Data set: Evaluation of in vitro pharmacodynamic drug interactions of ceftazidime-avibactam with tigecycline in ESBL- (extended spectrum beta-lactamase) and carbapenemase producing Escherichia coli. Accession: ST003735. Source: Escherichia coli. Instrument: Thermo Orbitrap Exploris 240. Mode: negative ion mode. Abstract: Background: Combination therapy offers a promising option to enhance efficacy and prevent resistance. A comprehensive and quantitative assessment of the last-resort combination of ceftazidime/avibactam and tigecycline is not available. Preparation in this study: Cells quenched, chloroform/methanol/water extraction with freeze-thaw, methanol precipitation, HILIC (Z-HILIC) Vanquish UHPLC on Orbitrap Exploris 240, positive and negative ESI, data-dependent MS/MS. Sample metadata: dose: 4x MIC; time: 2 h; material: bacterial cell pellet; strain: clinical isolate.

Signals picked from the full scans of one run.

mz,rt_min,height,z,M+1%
749.0322,8.95,2.8e5,-,-
492.9911,8.95,1.9e5,-,-
129.0057,8.95,1.7e5,-,-
308.0310,8.96,3.4e5,-,-
172.9581,8.96,2.8e5,-,-
584.0658,8.97,7.0e5,-,-
768.0202,8.97,3.1e5,-,-
420.0605,8.98,1.2e6,1,10
687.0071,8.98,1.4e5,-,-
210.0078,8.98,1.3e5,-,-
141.0403,8.99,1.8e6,-,-
502.0633,8.99,9.6e5,-,-
170.0437,8.99,8.4e5,-,-
416.0534,8.99,5.4e5,-,-
666.0689,8.99,4.7e5,-,-
498.0562,8.99,4.1e5,-,-
580.0589,8.99,3.2e5,-,-
141.0062,8.99,3.1e5,-,-
158.9393,8.99,2.7e5,-,-
141.0263,8.99,2.6e5,-,-
88.0405,9.00,6.7e5,-,-
256.0539,9.00,4.7e5,-,-
76.2565,9.00,2.7e5,-,-
427.0192,9.00,2.5e5,-,-
662.0613,9.00,2.4e5,-,-
252.0467,9.00,2.0e5,-,-
143.0238,9.00,1.7e5,-,-
486.0067,9.00,1.4e5,-,-
92.0476,9.01,1.6e6,-,-
338.0571,9.01,1.2e6,-,-
334.0499,9.01,4.6e5,-,-
472.0044,9.01,2.3e5,-,-
605.0043,9.02,1.5e5,-,-
410.9880,9.02,1.3e5,-,-
731.0123,9.03,2.7e5,-,-
850.0234,9.03,2.3e5,-,-
574.9939,9.03,2.2e5,-,-
568.0096,9.03,1.5e5,-,-
813.0162,9.03,1.1e5,-,-
196.9946,9.05,5.5e5,-,-
738.9996,9.05,1.6e5,-,-
529.0382,9.05,1.6e5,-,-
198.9757,9.05,1.5e5,-,-
159.0778,9.06,1.2e6,1,8
143.9916,9.06,1.0e6,-,-
305.0354,9.06,5.3e5,-,-
323.0840,9.06,3.9e5,-,-
390.0013,9.06,3.4e5,-,-
569.0046,9.06,9.5e4,-,-
651.0959,9.06,9.0e4,-,-
61.9884,9.07,1.4e6,-,-
241.0808,9.07,1.3e6,-,-
405.0875,9.07,2.7e5,-,-
487.0902,9.07,2.6e5,-,-
244.0553,9.07,2.3e5,-,-
137.1048,9.07,2.2e5,-,-
569.0929,9.07,1.7e5,-,-
492.9910,9.07,1.5e5,-,-
307.9980,9.07,1.1e5,-,-
404.0040,9.07,1.0e5,-,-
821.0026,9.08,1.6e5,-,-
115.0402,9.08,7.3e4,-,-
141.0138,9.09,1.4e6,-,-
381.0102,9.09,1.4e5,-,-
134.0475,9.09,9.6e4,-,-
238.9943,9.09,7.7e4,-,-
283.0288,9.10,3.0e5,-,-
223.0273,9.10,1.5e5,-,-
470.9879,9.10,1.0e5,-,-
304.1315,9.10,9.6e4,-,-
111.0202,9.10,9.3e4,-,-
61.9884,9.11,1.4e6,-,-
73.0296,9.11,3.6e5,-,-
297.2438,9.11,9.3e4,-,-
127.9967,9.11,8.5e4,-,-
141.0142,9.12,1.0e6,-,-
299.0066,9.12,1.7e5,-,-
552.9909,9.12,1.5e5,-,-
322.0005,9.12,8.3e4,-,-
687.0071,9.12,8.3e4,-,-
140.9948,9.13,6.5e5,-,-
263.1048,9.13,4.2e5,-,-
778.0891,9.13,1.9e5,-,-
201.0576,9.13,7.7e4,-,-
368.0744,9.14,1.3e6,-,-
450.0773,9.14,1.2e6,1,10
286.0708,9.14,9.9e5,-,-
203.0644,9.14,3.5e5,-,-
83.0252,9.14,2.4e5,-,-
364.0611,9.14,2.4e5,-,-
528.0667,9.14,1.4e5,-,-
600.0673,9.14,9.3e4,-,-
449.0739,9.14,9.0e4,-,-
207.0422,9.15,1.6e6,-,-
267.1182,9.15,1.1e6,-,-
532.0801,9.15,7.5e5,1,17
118.0511,9.15,7.4e5,1,7
446.0639,9.15,2.5e5,-,-
696.0858,9.15,2.5e5,-,-
266.1149,9.15,1.7e5,-,-
